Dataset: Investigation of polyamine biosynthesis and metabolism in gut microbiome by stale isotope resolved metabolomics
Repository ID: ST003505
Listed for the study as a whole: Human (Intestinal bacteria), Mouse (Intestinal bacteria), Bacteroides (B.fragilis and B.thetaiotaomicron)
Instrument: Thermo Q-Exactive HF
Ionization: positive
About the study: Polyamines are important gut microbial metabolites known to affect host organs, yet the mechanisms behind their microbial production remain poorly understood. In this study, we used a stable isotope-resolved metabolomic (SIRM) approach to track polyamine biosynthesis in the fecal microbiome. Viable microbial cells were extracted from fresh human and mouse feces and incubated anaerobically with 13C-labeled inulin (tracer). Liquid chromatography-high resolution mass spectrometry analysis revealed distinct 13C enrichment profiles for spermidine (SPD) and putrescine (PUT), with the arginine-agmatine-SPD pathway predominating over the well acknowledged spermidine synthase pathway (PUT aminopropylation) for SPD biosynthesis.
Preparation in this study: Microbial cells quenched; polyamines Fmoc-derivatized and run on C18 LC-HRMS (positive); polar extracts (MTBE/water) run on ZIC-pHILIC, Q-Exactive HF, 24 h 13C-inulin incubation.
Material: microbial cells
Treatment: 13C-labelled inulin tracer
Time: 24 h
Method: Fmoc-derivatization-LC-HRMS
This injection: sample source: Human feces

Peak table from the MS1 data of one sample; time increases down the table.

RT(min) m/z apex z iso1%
10.71 130.1192 9.8e5 - -
10.71 81.0704 1.2e6 1 10
10.72 130.1997 8.6e5 - -
10.72 80.0500 1.6e6 - -
10.72 130.1204 7.6e5 - -
10.73 102.1280 2.4e6 - -
10.74 130.1986 9.4e5 - -
10.74 99.5125 7.4e5 - -
10.75 131.1561 1.2e6 - -
10.75 104.0497 1.6e6 1 8
10.76 102.1280 2.5e6 - -
10.76 91.0394 9.6e5 - -
10.76 88.1125 2.4e6 - -
10.77 89.0602 1.8e6 - -
10.78 102.1280 2.6e6 - -
10.79 124.0869 7.7e5 - -
10.80 81.0704 1.3e6 - -
10.80 277.1794 9.9e5 1 18
10.80 356.2788 6.4e5 1 25
10.81 183.1013 5.2e5 - -
10.82 312.2528 1.9e6 1 19
10.82 130.1183 9.4e5 - -
10.82 121.0648 5.5e5 - -
10.83 88.1125 2.4e6 - -
10.84 102.1280 2.4e6 - -
10.88 101.0600 2.7e6 - -
10.88 197.1169 6.1e5 1 15
10.89 80.0500 1.4e6 - -
10.89 131.1560 1.3e6 - -
10.89 130.1990 1.0e6 - -
10.90 81.0704 1.2e6 - -
10.91 101.0600 2.8e6 - -
10.92 99.5125 6.9e5 - -
10.93 79.0548 8.8e5 - -
10.94 136.0214 1.3e6 - -
10.95 330.2996 5.5e5 - -
10.95 102.1280 2.5e6 - -
10.95 89.0601 1.6e6 - -
10.96 465.2742 2.1e6 1 32
10.96 487.2559 5.1e5 - -
10.97 80.0500 1.5e6 1 9
10.98 88.1125 2.3e6 - -
10.99 99.5125 6.8e5 - -
11.00 131.1561 1.2e6 - -
11.00 89.0602 1.5e6 - -
11.02 259.1900 1.1e6 - -
11.03 102.1280 2.4e6 - -
11.03 101.0601 2.8e6 - -
11.03 131.1560 1.4e6 - -
11.04 102.1280 2.3e6 - -
11.05 81.0704 9.7e5 - -
11.06 130.1200 9.7e5 - -
11.06 177.1636 9.2e5 1 17
11.08 88.1125 2.6e6 - -
11.08 81.0704 1.0e6 - -
11.08 99.5125 7.7e5 - -
11.12 114.0915 2.0e6 - -
11.12 131.1560 1.5e6 - -
11.12 130.1202 9.1e5 - -
11.14 102.1280 2.6e6 - -
11.15 121.0283 5.7e5 - -
11.15 341.2834 8.4e5 - -
11.16 223.0961 5.0e5 - -
11.16 101.0600 2.5e6 - -
11.16 81.0704 1.0e6 - -
11.16 124.0869 8.8e5 - -
11.17 273.1845 8.5e5 - -
11.19 149.0161 8.7e5 - -
11.20 88.1125 2.3e6 - -
11.20 121.0284 2.0e6 1 12
11.20 130.1990 1.1e6 - -
11.20 303.1802 1.1e6 - -
11.21 102.1280 2.7e6 - -
11.21 128.1434 6.1e5 - -
11.21 317.1145 6.4e5 - -
11.22 151.0273 1.0e6 - -
11.24 121.0285 2.2e6 - -
11.25 130.1989 1.1e6 - -
11.25 131.1561 1.5e6 - -
11.26 99.0808 3.0e6 - -
11.27 130.1194 1.0e6 1 10
11.28 427.3566 6.5e5 1 39
11.29 101.0600 2.6e6 - -
11.29 79.0548 7.3e5 - -
11.30 130.1993 1.0e6 1 11
11.31 114.0915 1.8e6 - -
11.32 130.1185 1.0e6 - -
11.32 272.2581 5.2e5 - -
11.35 99.0808 2.9e6 - -
11.37 89.0602 1.2e6 - -
11.40 555.2249 1.6e6 1 41
11.40 337.1541 1.0e6 1 21
11.40 311.1749 6.0e5 1 26
11.41 550.2696 9.3e5 1 38
11.41 114.0915 2.1e6 - -
11.41 131.1560 1.5e6 - -
11.41 501.2840 5.0e5 1 35
11.44 131.1560 1.4e6 - -
11.44 88.1125 2.7e6 - -
11.45 102.1280 2.6e6 - -
11.48 102.1280 2.7e6 - -
11.49 114.0915 1.7e6 - -
11.49 130.1187 1.1e6 - -
11.51 114.0915 1.7e6 - -
11.52 130.1988 1.0e6 - -
11.53 88.1125 2.6e6 - -
11.54 130.1543 3.0e6 - -
11.54 102.1280 2.7e6 - -
11.54 131.1561 1.4e6 - -
11.56 102.1280 2.8e6 - -
11.56 88.1126 2.7e6 - -
11.56 283.2627 6.9e5 1 20
11.56 118.0652 5.1e5 - -
11.60 88.1126 2.5e6 - -
11.62 101.0600 1.7e6 - -
11.62 80.0500 1.6e6 - -
11.63 495.1914 1.6e6 1 32
11.63 131.1584 5.1e5 - -
11.64 114.0915 1.6e6 - -
11.65 80.0500 1.4e6 - -
11.68 88.1125 2.7e6 - -
11.69 325.1906 1.1e6 - -
11.69 592.3163 7.6e5 1 44
11.70 569.2405 2.5e6 1 36
11.70 564.2850 7.8e5 1 43
11.70 129.1022 6.2e5 - -
11.70 351.1698 8.4e5 1 30
11.71 102.1280 2.7e6 - -
11.72 130.1181 1.0e6 - -
11.72 88.1126 2.7e6 - -
11.74 130.1190 1.2e6 - -
11.74 124.0870 9.5e5 - -
11.75 88.1125 2.6e6 - -
11.75 99.0808 2.1e6 - -
11.78 107.0494 2.7e6 - -
11.80 80.0500 1.4e6 - -
11.80 102.1280 2.8e6 - -
11.82 114.0915 1.6e6 - -
11.82 130.1979 1.0e6 1 10
11.83 285.2421 8.2e5 1 18
11.83 102.1280 2.9e6 - -
11.83 303.2526 5.6e5 1 25
11.84 130.1546 3.2e6 - -
11.84 88.1126 2.8e6 - -
11.84 130.1542 2.9e6 - -
11.85 130.1195 1.1e6 - -
11.87 101.0600 1.4e6 - -
11.88 88.1126 2.8e6 - -
11.88 114.0915 1.4e6 - -
11.88 80.0501 1.5e6 - -
11.89 299.2578 6.7e5 1 27
11.91 114.0915 1.5e6 - -
11.92 130.1186 1.2e6 1 11
11.93 88.1125 2.7e6 - -
11.95 107.0494 2.2e6 - -
11.95 131.1568 1.4e6 - -
11.95 130.1989 1.2e6 1 10
11.97 468.3891 5.2e5 1 23
11.99 102.1280 2.9e6 - -
11.99 88.1126 2.8e6 - -
11.99 107.0494 2.2e6 - -
12.00 99.0808 1.3e6 - -
12.01 431.3515 6.9e5 1 40
12.03 107.0494 2.0e6 - -
12.05 131.1560 1.5e6 - -
12.05 269.1282 6.0e5 2 43
12.06 102.1281 3.1e6 - -
12.06 107.0494 1.9e6 - -
12.07 336.3256 1.7e6 1 29
12.07 114.0915 1.3e6 - -
12.07 537.2493 7.5e5 1 33
12.11 102.1280 3.1e6 - -
12.11 114.0915 1.3e6 - -
12.13 88.1126 2.8e6 - -
12.13 99.0808 1.4e6 - -
12.13 512.4154 6.2e5 - -
12.14 530.3471 8.3e5 - -
12.14 133.1011 5.4e5 - -
12.15 130.1187 1.3e6 - -
12.15 507.2713 6.3e5 1 34
12.15 130.1661 1.9e6 - -
12.21 114.0915 1.3e6 - -
12.24 424.3626 1.1e6 1 28
12.24 468.3889 8.5e5 1 31
12.24 131.1560 1.6e6 - -
12.27 130.1198 1.2e6 - -
12.28 88.1125 2.8e6 - -
12.28 380.3363 1.3e6 1 21
12.28 363.3098 9.1e5 1 23
12.28 115.0390 5.2e5 - -
12.28 131.1560 1.7e6 - -
12.29 102.1280 2.9e6 - -
12.30 336.3102 2.0e6 1 18
12.30 611.2285 7.1e5 - -
12.32 610.2255 3.0e6 - -
12.32 300.2892 2.1e6 - -
12.32 614.1776 1.1e6 1 40
12.32 115.0391 7.6e5 - -
12.32 292.2841 7.0e5 1 22
12.32 320.2871 5.7e5 - -
